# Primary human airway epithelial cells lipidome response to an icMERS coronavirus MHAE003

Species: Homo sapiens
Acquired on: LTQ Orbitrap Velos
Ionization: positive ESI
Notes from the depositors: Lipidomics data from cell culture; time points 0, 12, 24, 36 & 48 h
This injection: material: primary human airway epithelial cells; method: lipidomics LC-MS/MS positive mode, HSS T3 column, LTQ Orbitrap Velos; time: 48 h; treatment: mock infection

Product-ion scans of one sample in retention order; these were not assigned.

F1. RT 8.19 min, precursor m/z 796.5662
strong (>30%): 788.2566 779.7220 360.4401 458.9729 765.4974 796.5614 737.2284 764.6528 303.2872
medium (5-30%): 410.4696 482.4866 611.8083 321.3299 778.6061

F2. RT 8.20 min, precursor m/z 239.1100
strong (>30%): 161.1582 105.1248 203.2418
medium (5-30%): 193.1863 183.1548 166.1869 194.1465 142.1849 119.1235 151.1340
weak (<5%): 169.2127 204.1671 135.1651 162.1543

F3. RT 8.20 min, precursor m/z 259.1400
strong (>30%): 217.1766 241.2924 203.1741
medium (5-30%): 201.2259 218.0310 199.2406 242.2735 149.1653
weak (<5%): 213.2559 175.1308 189.1090 227.2617 223.2001 187.2260

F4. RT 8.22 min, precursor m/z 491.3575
strong (>30%): 376.4274
medium (5-30%): 116.1356 433.4935
weak (<5%): 377.3711

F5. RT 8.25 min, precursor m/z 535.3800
strong (>30%): 142.1224 160.1330
medium (5-30%): 376.2591

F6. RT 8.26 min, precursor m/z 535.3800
strong (>30%): 517.5291 376.3819
medium (5-30%): 160.1820 142.1447
weak (<5%): 518.3415 377.3204 503.4510

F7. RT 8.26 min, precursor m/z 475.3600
strong (>30%): 376.2593 100.1121
medium (5-30%): 475.3619

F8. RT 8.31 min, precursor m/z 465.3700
strong (>30%): 377.4402 376.4213 378.4446
medium (5-30%): 447.4409 420.4164 353.3869 405.3590 379.3400
weak (<5%): 433.4810 407.4044 325.4047 367.3441 347.0237 335.3288

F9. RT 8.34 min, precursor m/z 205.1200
strong (>30%): 177.1681 187.2197 149.1901
medium (5-30%): 135.1632 147.1769 188.2431
weak (<5%): 145.1774 119.1473 177.9350 83.0453 143.1908 200.1216

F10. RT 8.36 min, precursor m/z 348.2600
strong (>30%): 348.2634 292.2018
medium (5-30%): 264.1339 306.1810
weak (<5%): 222.1232 209.1284 136.0622 149.0594 330.2043 330.2605 265.1888 191.1412 218.1270 180.0771

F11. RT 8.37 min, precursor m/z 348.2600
strong (>30%): 306.3165 292.3020 330.3855 264.2101
medium (5-30%): 331.3297 265.1743 303.2710 213.1863 274.3314 316.3651 313.3357 288.2728 293.2929 332.2537

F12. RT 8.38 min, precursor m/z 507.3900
strong (>30%): 395.4232 132.1760 489.4772 376.4052
medium (5-30%): 368.4538 490.4416 447.4816 462.4791 449.4170 396.3011 402.4028 377.3114
weak (<5%): 430.4570 471.5587

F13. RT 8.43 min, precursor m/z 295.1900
strong (>30%): 277.2851
medium (5-30%): 211.1687 210.1952 149.1694 259.2055 276.3097 183.2074 221.2729
weak (<5%): 278.2538 193.1972 179.1580 209.1685 253.1726 212.0966

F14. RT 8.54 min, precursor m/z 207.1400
strong (>30%): 151.1397 161.2065 179.1662 137.0978 147.1357 135.0996 121.1320 129.1521 133.1158
medium (5-30%): 161.9593 165.9056 135.9820 204.2100 171.2025

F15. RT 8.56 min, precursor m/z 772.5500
strong (>30%): 397.2720 742.1774
medium (5-30%): 199.2527 755.6268 339.9078 740.4379 338.2969 231.2052 226.1691 379.2833 550.8304 464.5287 461.3687 754.7166

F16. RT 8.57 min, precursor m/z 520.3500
strong (>30%): 460.4530 503.4970 145.1287 502.5553
medium (5-30%): 377.4145 144.1878 384.4270 488.4312 485.5307 385.4245
weak (<5%): 462.3498 443.2584 381.4648 461.4662

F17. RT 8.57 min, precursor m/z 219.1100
strong (>30%): 191.2352 192.2038
medium (5-30%): 135.0617 201.2018
weak (<5%): 135.9786 159.1950 163.1155 118.9866 149.1832 201.9544 209.1766

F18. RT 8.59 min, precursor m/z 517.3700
strong (>30%): 376.3560
medium (5-30%): 142.1415 377.0137

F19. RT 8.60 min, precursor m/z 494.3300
strong (>30%): 119.1036 477.4284 307.3527 376.4082
medium (5-30%): 118.1141 476.5168 381.3355 460.5224 378.4090 377.3572 382.3586 409.3529 209.2280
weak (<5%): 475.8105

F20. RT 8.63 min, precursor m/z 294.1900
strong (>30%): 276.2936
medium (5-30%): 220.2333

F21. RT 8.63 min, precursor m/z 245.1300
strong (>30%): 227.1754 217.2669 187.1958 203.2419 189.2191 201.2156 173.0767 149.1513
medium (5-30%): 123.1352 228.0717 185.1690 199.2291 174.0195 151.1274

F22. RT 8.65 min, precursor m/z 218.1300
strong (>30%): 191.1588
medium (5-30%): 191.8362 135.0776
weak (<5%): 134.1462 201.2430

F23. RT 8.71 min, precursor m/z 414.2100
strong (>30%): 396.4046 397.3246 351.2739 369.3400 395.3818
medium (5-30%): 340.3294 312.3448 354.3741 313.2925 382.3806 379.4454 378.3557 311.3185 339.3828

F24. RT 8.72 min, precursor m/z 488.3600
strong (>30%): 376.4005 470.4615
medium (5-30%): 471.4419 425.3900 362.3979 443.4709 391.4719 414.4279 456.5258 453.3497 377.2821 407.4050 427.4302
weak (<5%): 469.5259

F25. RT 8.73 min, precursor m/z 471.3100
strong (>30%): 102.1345 424.4426 453.4494 184.2109 302.2669
medium (5-30%): 411.3566 385.2561 454.4517 123.1033 452.5454 439.3589 413.4324 426.3582 265.1573

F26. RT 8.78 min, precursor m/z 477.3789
strong (>30%): 376.3834 377.3959
medium (5-30%): 209.2393 378.4662 459.5054 390.4092
weak (<5%): 432.3066 460.3894 419.3419 337.3693

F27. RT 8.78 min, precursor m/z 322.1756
strong (>30%): 304.2991
medium (5-30%): 285.8128 248.2725 291.2386 181.1182 292.2896 305.3327 156.1982 260.3158 210.2429 243.2993
weak (<5%): 239.2802 306.9623 139.1373

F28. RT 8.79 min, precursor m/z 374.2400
strong (>30%): 356.4262 357.3989
medium (5-30%): 291.3498 345.3665 218.1184 327.3949 286.3508 113.0761 339.3705 358.1676

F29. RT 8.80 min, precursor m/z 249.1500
strong (>30%): 127.1194 231.2739
medium (5-30%): 149.1170 189.2076 217.1746 203.1809 135.1617 191.2234 221.2085 113.0580 175.1508 207.2306 132.0880
weak (<5%): 167.1610

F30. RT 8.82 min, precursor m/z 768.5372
strong (>30%): 393.4398 710.7136 705.9750 681.8462
medium (5-30%): 394.1118 670.6394 596.4683 638.5963 655.8267 391.3705 395.0739 459.0735 541.7457 576.1198

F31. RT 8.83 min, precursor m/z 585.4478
strong (>30%): 210.2404
medium (5-30%): 210.8440
weak (<5%): 525.4790

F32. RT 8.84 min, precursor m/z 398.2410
strong (>30%): 380.3754
medium (5-30%): 381.3942 353.3454
weak (<5%): 335.3394 296.3025 326.3638 297.3257 352.3661 363.4298 366.4294 339.4213

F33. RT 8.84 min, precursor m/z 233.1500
strong (>30%): 233.1536 135.0804
medium (5-30%): 149.0597 215.1431 205.1222 187.1116 177.0910 191.1068
weak (<5%): 149.0961 175.1118 107.0492 173.0961 205.1586 215.1060

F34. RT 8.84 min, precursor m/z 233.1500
strong (>30%): 215.2686 135.1399 149.1886
medium (5-30%): 205.2399 177.1833 191.1853 187.1490 216.1049
weak (<5%): 111.1347

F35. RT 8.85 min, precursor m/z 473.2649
strong (>30%): 374.3618 455.4142 441.4096
medium (5-30%): 454.5263 456.3606 426.4566 265.3181 409.4662 413.4522 370.3851 415.4753 417.4155 427.3335 253.2339

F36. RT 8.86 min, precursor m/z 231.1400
strong (>30%): 175.1968 161.2079 109.1368 189.2354 123.1421 213.2604
medium (5-30%): 149.1805 147.1716 137.1517 173.1675 214.0628 133.1693 185.2382
weak (<5%): 157.1837

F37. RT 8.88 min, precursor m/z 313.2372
strong (>30%): 295.3515
medium (5-30%): 99.1179 267.2344 283.2874 191.2383 277.3376 171.0943 253.3075 239.2433 140.1268 143.1364
weak (<5%): 249.2797 257.3228 268.1435

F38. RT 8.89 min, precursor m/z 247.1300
strong (>30%): 201.1273 247.1328 219.1378
medium (5-30%): 229.1223 177.0910 149.0596 173.0961 229.1586 203.1430 189.1273 175.1117 205.0857 191.1067 191.0702

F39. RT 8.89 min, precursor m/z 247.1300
strong (>30%): 229.2706 219.2708
medium (5-30%): 205.2563 177.2087 203.2556 189.2397 191.1885 149.1304 173.2164
weak (<5%): 187.2046 161.0767 163.1288

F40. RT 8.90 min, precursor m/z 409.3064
strong (>30%): 391.3604 409.3103 364.3195 392.3333 297.2769 156.1215 254.2654 390.3589 376.3857
medium (5-30%): 308.3738 309.2876 320.3201 138.1329 280.2855

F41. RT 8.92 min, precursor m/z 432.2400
strong (>30%): 387.2592 267.2720 415.4157 414.4508 369.3805
medium (5-30%): 251.3055 400.4222 218.2669 123.1179 372.4606
weak (<5%): 388.3971 299.3036 295.3024 316.3255

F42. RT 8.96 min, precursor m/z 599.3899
strong (>30%): 467.5290 216.2176 302.3060 416.3603
medium (5-30%): 298.2932 385.3899 538.5677 581.5990 159.0965 184.1826 424.4190
weak (<5%): 298.9008 567.5129 539.5219

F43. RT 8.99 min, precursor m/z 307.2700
strong (>30%): 289.3078 270.9580
medium (5-30%): 261.3250 249.2844 299.1368 290.3181 279.2939 251.2670 247.3016
weak (<5%): 250.2745 123.1547 275.2389 179.2040 149.1791

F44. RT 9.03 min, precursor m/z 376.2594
strong (>30%): 358.3555 293.3509 302.3430
medium (5-30%): 359.3381 209.2400
weak (<5%): 320.2606

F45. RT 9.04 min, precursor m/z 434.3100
strong (>30%): 334.9063 376.2878 416.4433 384.8684 417.3452
medium (5-30%): 202.2241 389.3657 333.3927 399.4008 371.4450 364.7702 123.1626 402.3467 185.0609

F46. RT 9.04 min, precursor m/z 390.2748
strong (>30%): 372.3584 306.2581 307.3677
medium (5-30%): 371.3827 293.3300 316.3739 373.3431 308.3849 327.3936 345.3931 302.3645 362.3775 348.3211 330.4024

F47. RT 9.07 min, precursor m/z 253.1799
strong (>30%): 235.2983 195.2231
medium (5-30%): 133.0714 138.1640 217.2203 211.1891 151.1642
weak (<5%): 137.1724 154.1953 121.1120 179.2298

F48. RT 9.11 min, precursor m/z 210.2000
strong (>30%): 153.1639 192.2474
medium (5-30%): 154.1257 113.1016 110.1487
weak (<5%): 150.1828 152.1456

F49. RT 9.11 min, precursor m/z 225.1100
strong (>30%): 207.2550
medium (5-30%): 105.1217 208.1299 179.2228 197.2374 140.9980 123.1603 149.1510
weak (<5%): 139.0936

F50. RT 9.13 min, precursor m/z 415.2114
strong (>30%): 119.0991 120.1324
medium (5-30%): 295.1956 296.1920 398.3746 371.3192 353.3258 127.0832 399.3431 397.3885 133.1253 277.1397 332.3754
weak (<5%): 278.2152

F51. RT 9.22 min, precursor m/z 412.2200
strong (>30%): 394.3928 393.3957 395.3503
medium (5-30%): 338.3454 329.3206 349.3982 328.2217 337.3730 355.4375 380.3802 327.3130 326.3758 366.4383 336.3979

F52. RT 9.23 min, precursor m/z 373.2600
strong (>30%): 355.4162 356.4129 317.3405
medium (5-30%): 271.3285 357.2243 328.3743 251.3060 289.3272 331.6895 341.3881
weak (<5%): 278.3451 239.2164 140.0912 242.2812

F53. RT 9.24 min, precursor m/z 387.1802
strong (>30%): 105.1139 369.3829 281.2100
medium (5-30%): 331.1329 324.3244 342.3472 263.2083 127.1004 265.2750 323.1610 370.3477 341.3947 355.3190 351.4193

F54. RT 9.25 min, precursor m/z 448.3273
strong (>30%): 430.4209 392.2665 390.4805 403.4213 431.3887 374.3912 385.3149 391.3550
medium (5-30%): 432.3211 416.4154 346.3401 123.1058 429.4581 388.4254

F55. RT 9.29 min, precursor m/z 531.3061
strong (>30%): 376.3895 513.5477 390.4308 471.4731 499.4538 156.1797 473.3844
medium (5-30%): 486.4078 514.5098 387.2391 457.4388 399.4119 512.5070 468.4199

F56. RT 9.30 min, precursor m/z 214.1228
strong (>30%): 196.2406 197.1849
medium (5-30%): 158.1495 179.2084
weak (<5%): 173.1705 95.0588 119.1153 140.1225 134.8479 102.1303 197.8550 122.0621

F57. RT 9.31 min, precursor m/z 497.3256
strong (>30%): 410.3727 479.4391
medium (5-30%): 384.3831 439.4555 480.4215 437.3739 465.4052 478.4695 451.3779 423.4383 452.3983 461.4040 385.3761 309.1483

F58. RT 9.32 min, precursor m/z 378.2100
strong (>30%): 360.3748
medium (5-30%): 294.3268 359.4197 361.2310 303.3640 123.1413 295.3325
weak (<5%): 322.3280 302.2541 362.0434

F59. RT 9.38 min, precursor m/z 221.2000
strong (>30%): 203.1993
medium (5-30%): 163.1607 165.2026 179.1642 193.2040 175.2117 149.1772 161.1286 203.9659 133.1237 121.1458 151.1401
weak (<5%): 177.2271 125.1429

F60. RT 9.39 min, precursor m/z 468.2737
strong (>30%): 450.4412 410.4709 449.4522 423.3793 451.4060 405.4311
medium (5-30%): 409.4093 422.4209 433.3867 407.4685 436.4578 411.3184 412.2807 393.3961

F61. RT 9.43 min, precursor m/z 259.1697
strong (>30%): 215.1997 137.0645 217.2108 241.2522 203.1956 149.1224
medium (5-30%): 201.2192 231.2718 189.1631 135.1101 165.1096 199.2203 185.1577 242.1847

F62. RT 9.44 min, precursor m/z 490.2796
strong (>30%): 472.4743 473.4515 415.3771 391.4003 427.2761
medium (5-30%): 445.4900 471.6988 387.3820 432.4498 430.4418 458.4340 388.4576 416.3949 444.5060

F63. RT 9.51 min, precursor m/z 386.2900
strong (>30%): 323.2915 255.2816 341.2629
medium (5-30%): 368.4370 369.4269 256.0855 323.9191
weak (<5%): 354.2451 342.2075 330.3917 265.3077 326.1890 350.6872

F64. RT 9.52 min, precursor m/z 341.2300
strong (>30%): 323.3984
medium (5-30%): 273.2741 132.1385 191.1877 295.3645 281.3398 219.2738 221.2477 105.0888 225.2281 324.4022 209.2621 285.3510 239.2873

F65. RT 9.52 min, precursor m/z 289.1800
strong (>30%): 289.1767 149.0596
medium (5-30%): 189.0909 271.1691 271.1331 271.2050 243.1742 229.1588 135.0803 187.1113 231.1378 109.1011
weak (<5%): 151.1116 121.1012

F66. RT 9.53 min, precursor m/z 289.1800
strong (>30%): 271.2777
medium (5-30%): 149.1431 261.2896 243.2812 229.2706 233.2189 272.2005 189.2013 231.2870 247.3016 253.3023 217.2488 257.2970 245.2737

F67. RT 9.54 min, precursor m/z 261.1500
strong (>30%): 243.2296
medium (5-30%): 243.9649 139.1026 205.2138 149.0898 201.2129 219.2603
weak (<5%): 189.1534 187.2363 135.1515 123.0259 191.2460 204.1857 202.1328

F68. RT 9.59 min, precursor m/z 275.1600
strong (>30%): 153.0910 275.1565 149.0596 125.0960 257.1533
medium (5-30%): 219.1009 229.1585 215.1428 135.0804 257.1904 107.0856 233.1532 111.0441 213.1269

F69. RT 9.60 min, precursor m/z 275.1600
strong (>30%): 153.1555 257.2414
medium (5-30%): 219.2523 229.2653 149.0963 247.2738 217.2653 233.2136 258.2015 231.2545
weak (<5%): 239.2033 205.2128 191.2170 189.1972

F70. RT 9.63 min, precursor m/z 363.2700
strong (>30%): 209.2102 345.3199 303.3010 291.3052
medium (5-30%): 348.3517 346.3299 305.3634 289.3023 247.1465 307.2602 163.1355 317.2951 331.3406 344.3799

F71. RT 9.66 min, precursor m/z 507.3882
strong (>30%): 507.3889 395.2635
medium (5-30%): 241.1407 353.2658
weak (<5%): 140.1070 435.3442 323.2189 98.0965

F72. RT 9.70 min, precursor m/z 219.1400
strong (>30%): 201.2447
medium (5-30%): 149.1966 177.1252 161.1861 159.0041 175.2148 121.1565
weak (<5%): 119.1027 202.2242 137.0637 192.1718 178.0889 141.1555 190.2172

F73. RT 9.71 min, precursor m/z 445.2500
strong (>30%): 359.0274 341.0172
medium (5-30%): 123.1175 149.0587 152.0438 371.2303 106.9112 292.2096 163.1450 283.1227 149.1634

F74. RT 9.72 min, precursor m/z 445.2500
strong (>30%): 429.2715
medium (5-30%): 427.4458 413.4204 400.4206 387.4585 371.4186
weak (<5%): 369.3656 341.2592 430.0243 388.6663 311.3116 399.4563 361.3607 313.2878

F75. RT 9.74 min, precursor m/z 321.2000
strong (>30%): 245.2557
medium (5-30%): 303.2944 291.2708 154.1664
weak (<5%): 289.2678 263.3300 285.3124

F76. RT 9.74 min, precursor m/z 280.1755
strong (>30%): 145.1272 263.2666 89.1152
medium (5-30%): 150.9845 207.2280 232.2491
weak (<5%): 151.8351 205.0659 208.2058

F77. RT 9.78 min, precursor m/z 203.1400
strong (>30%): 185.1673 147.1351 175.1992 143.1878 161.1839 133.0785
medium (5-30%): 134.9510 105.1427 119.1122 162.0656 157.1730
weak (<5%): 120.0599 186.0302 176.1656

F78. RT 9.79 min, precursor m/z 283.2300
strong (>30%): 161.0596 265.1222
medium (5-30%): 227.0830 265.2155 119.0491 133.0647 109.1011
weak (<5%): 105.0335 247.2053 229.0986 219.2105 237.0906 241.0991 123.1168

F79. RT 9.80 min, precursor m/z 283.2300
strong (>30%): 265.2633 161.0979
medium (5-30%): 227.1740 247.2824 265.9006
weak (<5%): 237.2565 241.1578 229.1773 223.2684 151.1901 219.2702 209.2070

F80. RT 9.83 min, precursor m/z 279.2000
strong (>30%): 261.2642 233.2193 205.1293
medium (5-30%): 243.2932 247.2708 149.1680 262.2098 157.1457 219.2491 237.2387 141.1227
weak (<5%): 177.1477 181.2354 163.1685

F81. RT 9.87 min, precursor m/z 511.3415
strong (>30%): 412.3282 410.3506
medium (5-30%): 493.4508 453.4221 451.3928 466.4193 411.3475 479.4027 399.3714 398.4564 494.4259 412.9487 435.3852
weak (<5%): 475.4798

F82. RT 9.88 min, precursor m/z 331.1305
strong (>30%): 275.1403 175.0574 313.2918 231.1457
medium (5-30%): 83.0811 285.2556 209.1603 227.1730 314.2020 271.2386 181.1139 273.3374 303.3350
weak (<5%): 289.1519

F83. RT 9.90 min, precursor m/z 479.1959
strong (>30%): 423.2273
medium (5-30%): 434.4172 447.2996 461.4092 416.3984 423.9082 367.1811
weak (<5%): 460.4448 421.4407 193.0556 462.3427

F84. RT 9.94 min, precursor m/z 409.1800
strong (>30%): 392.3715 391.4187 390.4189 327.2699 336.2538
medium (5-30%): 140.1867 306.3298 297.3155 308.2660 307.3147 335.3650 374.4270 363.4505 326.3260

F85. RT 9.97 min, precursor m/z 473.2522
strong (>30%): 283.2852 387.3730
medium (5-30%): 281.2227 265.2403 455.4913 127.1240 105.1269 454.5467 263.2385 441.4648 456.3924 413.4528 428.4183
weak (<5%): 427.4792

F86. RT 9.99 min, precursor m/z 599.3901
strong (>30%): 298.3066 499.4998 184.2103 216.2407
medium (5-30%): 467.5280 302.3363 385.4210 459.5156 299.0573 554.5370
weak (<5%): 166.1925 581.6214 202.2096 543.1732

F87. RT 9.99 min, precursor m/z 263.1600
strong (>30%): 217.1222 189.1272 105.0335
medium (5-30%): 141.0909 163.1116 207.1015 175.1116 135.0803 245.1557 149.0596 244.1413
weak (<5%): 235.1326 179.0700 191.1431

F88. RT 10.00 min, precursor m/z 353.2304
strong (>30%): 269.2403 321.3644
medium (5-30%): 251.2057 269.9042 171.1279 271.2723 289.3464
weak (<5%): 239.2586 293.3481 231.2930 119.1021 251.8136 149.1754

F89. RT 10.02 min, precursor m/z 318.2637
strong (>30%): 300.3323 301.3329
medium (5-30%): 258.3152 272.2387 286.3350 149.1785 243.2111 206.0683 273.3228 244.1686 248.1303 213.9846 274.3398 259.2866

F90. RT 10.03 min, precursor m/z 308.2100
strong (>30%): 271.1211 252.3019
medium (5-30%): 280.3324 291.2901 272.1880 184.0732 219.2300 208.2599 281.2574 211.2534 273.3086 139.1289
weak (<5%): 224.2851 204.2034

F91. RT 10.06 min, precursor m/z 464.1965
strong (>30%): 447.3494 408.3036
medium (5-30%): 407.2968 447.9927 445.5263 376.4526
weak (<5%): 406.4702 352.4185 409.1548 401.4749 418.4849
